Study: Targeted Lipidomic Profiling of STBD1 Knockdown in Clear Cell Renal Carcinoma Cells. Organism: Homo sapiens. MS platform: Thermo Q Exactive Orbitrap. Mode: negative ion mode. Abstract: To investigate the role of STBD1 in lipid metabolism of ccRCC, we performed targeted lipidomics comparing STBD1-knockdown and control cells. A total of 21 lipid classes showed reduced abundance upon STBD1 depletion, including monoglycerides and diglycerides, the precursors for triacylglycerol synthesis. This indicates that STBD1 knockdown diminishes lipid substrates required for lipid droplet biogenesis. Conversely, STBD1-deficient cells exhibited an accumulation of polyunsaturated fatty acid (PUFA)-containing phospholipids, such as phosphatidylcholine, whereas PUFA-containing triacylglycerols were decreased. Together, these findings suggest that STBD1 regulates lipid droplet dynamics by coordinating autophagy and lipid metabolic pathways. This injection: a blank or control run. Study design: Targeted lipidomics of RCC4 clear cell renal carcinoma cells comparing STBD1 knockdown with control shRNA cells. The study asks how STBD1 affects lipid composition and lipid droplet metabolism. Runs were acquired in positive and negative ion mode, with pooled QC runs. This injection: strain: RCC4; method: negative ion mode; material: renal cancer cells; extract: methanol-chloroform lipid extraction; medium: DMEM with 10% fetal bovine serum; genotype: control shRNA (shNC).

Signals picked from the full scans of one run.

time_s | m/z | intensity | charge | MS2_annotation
803 | 858.7049 | 2.2e6 | 1 |
803 | 848.6760 | 1.1e6 | 1 |
803 | 668.6207 | 6.3e5 | 1 | C41H82NO5-
803 | 658.5920 | 5.2e5 | 1 |
803 | 926.6923 | 4.7e5 | 1 |
803 | 875.6954 | 2.8e5 | 1 |
803 | 782.5982 | 1.9e5 | 1 |
803 | 972.6817 | 1.6e5 | 1 |
803 | 994.6792 | 1.4e5 | 1 |
808 | 706.6367 | 1.2e5 | 1 |
812 | 670.5924 | 3.5e5 | 1 |
812 | 680.6210 | 3.4e5 | 1 |
812 | 870.7054 | 1.4e5 | 1 |
812 | 697.6114 | 1.3e5 | 1 |
824 | 713.5757 | 1.2e5 | 1 |
837 | 720.6525 | 3.5e5 | 1 | C45H86NO5-
837 | 710.6235 | 3.2e5 | - |
837 | 737.6426 | 1.3e5 | - |
840 | 884.7206 | 3.4e5 | 1 | C51H98NO10-
840 | 874.6911 | 1.6e5 | 1 |
842 | 694.6359 | 8.8e6 | 1 | C43H84NO5-
842 | 684.6070 | 6.0e6 | 1 |
842 | 711.6262 | 1.8e6 | 1 |
842 | 808.6138 | 1.2e6 | 1 |
842 | 828.6498 | 6.6e5 | 1 |
842 | 728.5569 | 5.8e5 | 1 |
842 | 762.6234 | 2.7e5 | 1 |
842 | 588.8985 | 2.3e5 | - |
842 | 783.5248 | 1.8e5 | 1 |
842 | 896.6372 | 1.8e5 | 1 |
842 | 648.6298 | 1.6e5 | 1 |
842 | 656.8861 | 1.3e5 | - |
863 | 696.6518 | 1.5e6 | 1 | C43H86NO5-
863 | 686.6231 | 1.3e6 | 1 |
863 | 713.6423 | 5.0e5 | 1 |
863 | 810.6296 | 4.5e5 | 1 |
863 | 732.5709 | 2.2e5 | 1 |
863 | 730.5728 | 1.9e5 | 1 |
871 | 708.6524 | 1.5e5 | 1 |
871 | 698.6236 | 1.2e5 | 1 |
894 | 722.6677 | 2.8e5 | 1 | C45H88NO5-
894 | 712.6388 | 2.7e5 | 1 |
932 | 1425.9809 | 1.7e5 | 1 |
935 | 1451.9966 | 1.2e5 | 1 |
949 | 1427.9965 | 2.6e5 | 1 |
951 | 1454.0125 | 2.5e5 | 1 |
966 | 1456.0274 | 2.0e5 | 1 |
966 | 1403.9958 | 1.5e5 | 1 |
966 | 1430.0114 | 1.3e5 | 1 |
1007 | 316.9480 | 5.8e5 | 1 |
1007 | 248.9606 | 4.8e5 | 1 |
1007 | 452.9231 | 4.5e5 | - |
1011 | 238.9315 | 1.3e5 | - |
1029 | 311.2020 | 2.0e5 | 1 |
1043 | 325.2176 | 1.7e5 | - | C22H29O2-
1108 | 293.1762 | 4.5e5 | - | C17H25O4-
1108 | 265.1481 | 1.5e5 | 1 |
1108 | 494.1062 | 1.5e5 | - |
1116 | 492.1093 | 1.7e5 | - |
1210 | 207.8364 | 1.9e5 | - |
1212 | 219.8914 | 1.2e5 | - |
1213 | 296.8905 | 1.4e5 | - |
1213 | 229.9203 | 1.3e5 | - |
1215 | 205.8393 | 1.8e5 | - |
1221 | 248.9732 | 1.3e7 | - |
1223 | 231.9314 | 1.8e5 | - |
1224 | 568.8406 | 1.3e5 | - |
1224 | 500.8531 | 1.3e5 | - |
1226 | 374.9068 | 2.1e5 | - |
1228 | 249.9773 | 6.1e5 | 1 |
1228 | 578.8694 | 3.5e5 | 1 |
1228 | 714.8443 | 3.4e5 | 1 |
1228 | 510.8816 | 3.3e5 | 1 |
1228 | 646.8570 | 3.3e5 | 1 |
1228 | 442.8943 | 2.7e5 | - |
1228 | 235.9259 | 2.7e5 | 1 |
1228 | 782.8317 | 2.5e5 | 1 |
1228 | 306.9194 | 2.5e5 | - |
1228 | 850.8193 | 2.0e5 | - |
1228 | 239.9492 | 1.5e5 | - |
1228 | 439.8888 | 1.3e5 | - |
1229 | 850.7843 | 4.1e5 | - |
1229 | 823.7661 | 3.9e5 | - |
1229 | 604.8724 | 2.0e5 | - |
1229 | 206.9723 | 1.3e5 | - |
1231 | 452.9232 | 1.2e6 | 1 |
1231 | 833.7947 | 8.8e5 | 1 |
1231 | 947.7720 | 4.1e5 | 1 |
1231 | 907.8680 | 1.9e5 | - |
1231 | 536.8845 | 1.7e5 | - |
1231 | 740.8471 | 1.6e5 | - |
1231 | 808.8348 | 1.6e5 | - |
1231 | 672.8597 | 1.6e5 | - |
1231 | 468.8969 | 1.5e5 | - |
1232 | 588.8982 | 1.4e6 | 1 |
1232 | 520.9105 | 1.3e6 | 1 |
1232 | 316.9481 | 1.1e6 | 1 |
1232 | 656.8857 | 1.1e6 | 1 |
1232 | 724.8731 | 9.3e5 | 1 |
1232 | 384.9357 | 9.2e5 | 1 |
1232 | 792.8608 | 7.4e5 | 1 |
1232 | 248.9609 | 7.4e5 | 1 |
1232 | 928.8361 | 4.0e5 | 1 |
1232 | 996.8230 | 3.1e5 | 1 |
1232 | 1064.8111 | 1.8e5 | 1 |
1232 | 918.8071 | 1.3e5 | - |
1234 | 860.8480 | 5.5e5 | 1 |
1237 | 866.8040 | 1.8e5 | - |
1237 | 798.8170 | 1.6e5 | 1 |
1239 | 934.7918 | 1.6e5 | 1 |
1239 | 730.8299 | 1.5e5 | 1 |
1239 | 662.8427 | 1.5e5 | - |
1239 | 526.8671 | 1.5e5 | - |
1239 | 594.8554 | 1.4e5 | - |
1239 | 322.9048 | 1.2e5 | - |
1239 | 458.8793 | 1.2e5 | - |
